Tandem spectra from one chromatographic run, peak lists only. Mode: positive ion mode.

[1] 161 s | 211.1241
> 40 % | 70.0264,114.0601,138.1002,154.0482,211.1240
10–40 % | 72.0060,86.0605,98.0266,153.0401,155.1283,166.0981,183.1268,194.0959
≤ 10 % | 71.0292,82.0290,96.0484,109.0461,110.0288,111.9948,122.9959,125.0450,126.0154,126.0495,127.0568,137.0426,139.1026,155.0523,184.1306

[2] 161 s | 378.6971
> 40 % | 110.0397,129.0734,263.1236
10–40 % | 70.0262,84.0451,86.0615,120.0496,121.0543,130.9762,136.0478,143.0917,166.0364,166.0620,171.0532,176.0962,209.0718,223.1371,226.1005,234.1061,235.1024,251.1345,264.1266,339.1910
≤ 10 % | 102.0218,115.0555,130.0197,130.0768,155.0546,159.0676,169.1081,211.1294,224.1536,227.1009,233.1193,252.1366,351.2418

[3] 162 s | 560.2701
> 40 % | 245.0967
10–40 % | 70.0266,120.0506,141.0751,169.0734,246.0997
≤ 10 % | 127.0571,129.0733,142.0785,148.0349,170.0764,171.0525,217.1145,227.0848,298.1413,316.1533,392.1735,393.1777,489.2309,560.2691

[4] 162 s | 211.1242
> 40 % | 70.0266,114.0604,138.1001,154.0478,211.1244
10–40 % | 72.0060,86.0607,98.0264,127.0560,153.0405,155.1288,166.0988,183.1263,194.0955
≤ 10 % | 71.0288,84.0471,96.0460,104.9848,110.0326,111.9965,121.0555,122.0484,122.9928,125.0420,126.0508,134.9955,137.0448,139.1038,148.9848,155.0493,156.1141,167.1314,168.1128,209.1076

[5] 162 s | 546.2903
> 40 % | 233.1106,261.1076
10–40 % | 70.0265,116.0400,136.0480,143.0911,234.1141,279.1195,376.1776
≤ 10 % | 72.0424,86.0244,86.0615,110.0394,115.0556,120.0508,127.0573,129.0737,143.0541,155.0555,171.0523,171.0894,226.0999,244.1116,262.1105,268.1505,280.1234,377.1814

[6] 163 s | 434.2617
> 40 % | 244.1123
10–40 % | 70.0267,129.0736,130.0213,147.0499,169.1093,216.1151,227.0842,245.1150,297.1791,315.1901,353.2088,369.2407,428.2808
≤ 10 % | 84.0451,86.0610,120.0515,181.1112,183.1273,197.1082,198.1047,211.1240,213.1395,247.0946,253.1410,254.1345,256.1503,270.1675,280.1510,310.1995,313.1761,325.2134,341.2445,400.2851,412.2490,429.2807

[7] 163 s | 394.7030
> 40 % | 70.0262,84.0081,86.0608,102.0219,110.0399,120.0511,129.0735,132.0727,136.0484,166.0609,197.1087,229.1373,241.1120,243.1165,286.1363,371.2307
10–40 % | 84.0454,115.0549,130.0207,140.0545,141.0746,156.0506,169.0755,183.1243,199.0876,211.1242,227.0844,230.1400,235.0921,240.1159,258.1383,269.1091,278.1324,281.1013,354.2045,372.2339

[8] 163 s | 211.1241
> 40 % | 70.0265,98.0267,114.0605,138.1000,154.0480,211.1243
10–40 % | 72.0064,86.0611,155.1283,183.1269
≤ 10 % | 71.0292,82.0287,96.0466,110.0290,111.9956,122.0553,125.0418,126.0503,126.0997,127.0568,137.0437,139.1044,150.1009,153.0395,155.0513,165.1143,166.0983,167.1304,184.1310,194.0968,209.1083

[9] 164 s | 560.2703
> 40 % | 169.0734,245.0966
10–40 % | 70.0267,120.0509,141.0753,246.1003
≤ 10 % | 86.0242,86.0608,115.0555,127.0576,129.0739,136.0480,142.0790,143.0550,143.0906,148.0339,155.0558,170.0757,171.0525,183.1264,189.0645,190.0996,199.1227,211.1255,217.1135,226.1020,227.0847,244.1121,247.0990,298.1418,316.1546,392.1742,393.1790,489.2285,560.2699

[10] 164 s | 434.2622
> 40 % | 129.0737,147.0500,244.1121
10–40 % | 70.0265,84.0452,120.0502,130.0222,141.0747,169.0727,216.1153,227.0850,245.1145,247.0947,302.1364,315.1906,369.2400,428.2799
≤ 10 % | 86.0609,115.0563,116.0393,143.0919,157.1075,169.1098,183.1282,197.1065,198.1028,211.1240,217.1155,248.0965,249.0927,256.1490,263.1258,270.1674,297.1786,353.2091,412.2485

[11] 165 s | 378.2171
> 40 % | 120.0508,155.0561,244.1488
10–40 % | 70.0267,84.0448,127.0576,129.0728,147.0867,183.1268,226.1361,240.1531,245.1512,252.1189,304.6786,337.2130,365.2095
≤ 10 % | 84.0083,86.0618,103.0206,110.0392,121.0530,130.0576,143.0920,156.0566,167.0591,211.1245,217.1150,227.1378,245.1106,250.1387,251.1373,263.1237,302.1407,305.1790,338.2143,366.2128

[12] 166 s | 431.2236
> 40 % | 70.0264,110.0395,129.0735,263.1232
10–40 % | 84.0092,84.0450,86.0615,120.0507,141.0755,166.0369,169.0731,176.0951,217.1149,226.1002,244.1122,251.1339,264.1271
≤ 10 % | 102.0219,116.0399,130.0760,136.0486,155.0561,166.0610,171.0523,181.0375,207.1298,221.1197,223.1371,234.1089,235.1006,245.1114,247.0935,284.1111,337.1411,355.1511,364.1669

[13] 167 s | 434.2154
> 40 % | 110.0397,129.0735,263.1236
10–40 % | 70.0266,84.0451,120.0508,176.0951,226.1004,251.1342,264.1271,434.2160
≤ 10 % | 84.0090,86.0608,111.0429,116.0400,130.0766,141.0748,166.0371,166.0619,169.0737,181.0375,207.1308,217.1141,221.1203,223.1368,227.0470,234.1066,235.1015,244.1127,289.1440,302.1374,337.1409,351.2412,355.1509,364.1669,382.1790

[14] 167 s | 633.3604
> 40 % | 147.0501,183.1271,211.1241,357.2034
10–40 % | 70.0266,86.0609,129.0734,130.0211,136.0477,155.0559,171.0523,184.1297,249.1432,260.1440,277.1398,358.2065
≤ 10 % | 86.0245,115.0565,120.0502,127.0574,143.0549,143.0904,148.0540,157.1076,169.1093,189.0656,197.1071,212.1262,244.1116,250.1456,261.1483,268.1501,277.1048,300.1069,374.1972,465.1921

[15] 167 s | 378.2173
> 40 % | 120.0504,155.0560,244.1488,337.2114
10–40 % | 70.0268,84.0451,110.0401,121.0538,127.0574,129.0731,147.0863,183.1269,226.1369,240.1537,245.1516,252.1176,304.6786,365.2100
≤ 10 % | 86.0620,103.0217,130.0567,143.0908,156.0573,166.0346,184.1293,211.1249,217.1147,227.1176,245.1088,250.1399,251.1332,263.1240,268.1539,305.1833,338.2137,366.2130

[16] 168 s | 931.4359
> 40 % | 212.0827,773.8601,774.3591,774.8658,931.4334
10–40 % | 70.0266,86.0616,120.0493,155.0554,167.0578,171.0513,186.1019,189.0651,213.0853,226.0992,230.0947,244.1117,260.1085,263.0893,268.1165,286.1265,316.1373,413.1971,422.2343,527.2432,668.3087,668.8091,737.3828,775.3661,852.3848,867.4368,873.9009,874.3911,928.4559,928.9577,929.4513

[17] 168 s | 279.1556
> 40 % | 120.0508
10–40 % | 103.0210,130.9722,191.0634
≤ 10 % | 70.0262,84.0072,84.0443,86.0613,87.0650,91.0195,98.9414,110.0364,116.9542,121.0534,129.0726,134.0317,134.9670,148.9858,155.0584,166.9975,168.0570,178.0558,179.0613,183.0893,190.9993,205.0793,209.0121,211.1255,218.0888,231.1071,233.1174

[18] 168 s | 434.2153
> 40 % | 110.0396,129.0733,263.1233
10–40 % | 70.0266,84.0451,120.0507,166.0366,176.0951,226.1001,251.1339,264.1263,355.1506,434.2148
≤ 10 % | 84.0082,86.0609,111.0413,116.0396,130.0770,141.0749,166.0621,169.0739,181.0385,207.1301,217.1153,221.1212,223.1373,234.1058,235.1024,244.1116,289.1447,337.1399,351.2404,364.1654,379.2369,382.1791,400.1893

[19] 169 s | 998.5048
> 40 % | 998.5036
10–40 % | 630.3284,710.3567,866.4500
≤ 10 % | 201.0852,229.0826,240.1176,340.1225,342.1754,351.1578,369.1690,399.2000,402.2275,425.2156,453.2131,466.2245,482.2576,498.2709,521.2689,581.3091,597.2700,598.2718,613.3018,631.3306,632.3295,682.3619,711.3605,712.3588,759.3740,767.3777,768.3782,838.4554,867.4526,868.4504,981.4797,982.4804

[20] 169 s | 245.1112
> 40 % | 120.0506,154.0477
10–40 % | 70.0266,153.0404,172.0881
≤ 10 % | 98.0261,103.0210,111.9948,121.0522,125.0415,126.0490,131.0200,137.0428,148.0502,155.0513,217.1145,245.1113

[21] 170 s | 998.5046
> 40 % | 998.5043
10–40 % | 229.0823,597.2693,630.3284,710.3559,866.4479
≤ 10 % | 171.0526,201.0865,240.1159,340.1190,342.1743,351.1590,369.1680,399.1985,402.2274,425.2146,466.2246,482.2561,498.2710,521.2708,525.2606,569.2737,598.2736,613.3014,631.3309,682.3599,683.3610,684.3464,711.3569,712.3575,767.3829,838.4525,867.4474,868.4535,981.4771,982.4839

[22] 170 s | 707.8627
> 40 % | 143.0906,233.1105,261.1080,622.8087,623.3098
10–40 % | 70.0266,130.0211,136.0479,147.0498,155.0562,171.0524,171.0890,183.1270,189.0654,234.1133,268.1497,357.2036,492.7457,493.2433,496.3092,623.8099
≤ 10 % | 120.0500,127.0577,129.0746,211.1231,213.1036,226.0992,244.1113,262.1110,336.1453,363.1658,397.2365,444.6976,493.7421,624.3090,707.8600

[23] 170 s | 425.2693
> 40 % | 169.1096,183.1266,197.1074,211.1240
10–40 % | 70.0266,86.0609,116.0400,155.0559,184.1302,212.1270,215.1194,310.2003
≤ 10 % | 72.0432,84.0450,98.0258,110.0385,120.0507,126.0255,127.0582,129.0730,130.9733,136.0481,147.0866,148.9862,155.1292,159.0678,170.1132,198.1104,217.1136,241.1368,244.1502,282.2036,311.2047,312.1785,337.2117,425.2701

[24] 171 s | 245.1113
> 40 % | 120.0505,154.0480
10–40 % | 70.0266,98.0266,103.0213,153.0406,172.0884
≤ 10 % | 111.9952,121.0539,125.0411,126.0495,131.0187,137.0433,148.0492,155.0506,170.0732,217.1139,245.1117

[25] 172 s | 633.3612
> 40 % | 183.1270,211.1245,292.1158,293.1005,310.1275,339.1925,520.2740,633.3607
10–40 % | 70.0264,86.0610,101.0377,182.0591,184.1303,212.1273,242.1333,247.0912,294.1043,311.1313,324.2166,340.1935,452.2808,521.2766
≤ 10 % | 126.0257,129.0729,131.0894,136.0477,155.0557,171.0527,189.0654,225.1061,228.1521,306.2043,341.2440,423.2184,453.2843,503.2481

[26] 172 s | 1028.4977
> 40 % | 502.2473,713.3484,1028.4956
10–40 % | 212.0829,394.2386,422.2332,503.2508,714.3506,737.3849
≤ 10 % | 171.0527,183.1276,184.0852,211.1253,268.1504,309.1442,316.1386,355.1886,413.1965,414.1945,423.2362,479.2556,484.2373,504.2530,527.2437,566.2915,624.2998,695.3353,696.3237,709.3900,715.3522,720.3553,738.3903,794.4103,826.4383,881.4429,1011.4783

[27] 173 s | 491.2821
> 40 % | 136.0478,229.1364
10–40 % | 70.0266,230.1398,235.1263
≤ 10 % | 116.0400,120.0507,129.0732,137.0510,183.1266,226.1366,227.0844,236.1297,244.1126

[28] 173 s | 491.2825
> 40 % | 136.0479,229.1366
10–40 % | 70.0265,230.1396,235.1264
≤ 10 % | 116.0400,120.0500,129.0734,137.0511,147.0497,169.1097,183.1269,226.1364,227.0846,236.1294,244.1128,245.1121

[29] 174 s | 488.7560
> 40 % | 229.1366
10–40 % | 136.0478,235.1265
≤ 10 % | 70.0266,116.0399,183.1274,227.0845,230.1398,244.1125,245.1120,263.1235

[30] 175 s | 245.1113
> 40 % | 120.0507,154.0479
10–40 % | 70.0266,98.0265,153.0401,172.0884
≤ 10 % | 103.0212,111.9948,121.0543,125.0417,126.0498,131.0210,137.0431,148.0500,155.0505,173.0920,217.1142,245.1115

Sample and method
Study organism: Skin microbe isolates
Acquired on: impact HD
Study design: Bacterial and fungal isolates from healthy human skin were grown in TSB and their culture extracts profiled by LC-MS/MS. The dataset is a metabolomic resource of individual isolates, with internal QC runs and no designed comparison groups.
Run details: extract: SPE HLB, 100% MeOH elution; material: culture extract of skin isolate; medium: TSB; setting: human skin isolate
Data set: Human Skin Microbiome Isolates
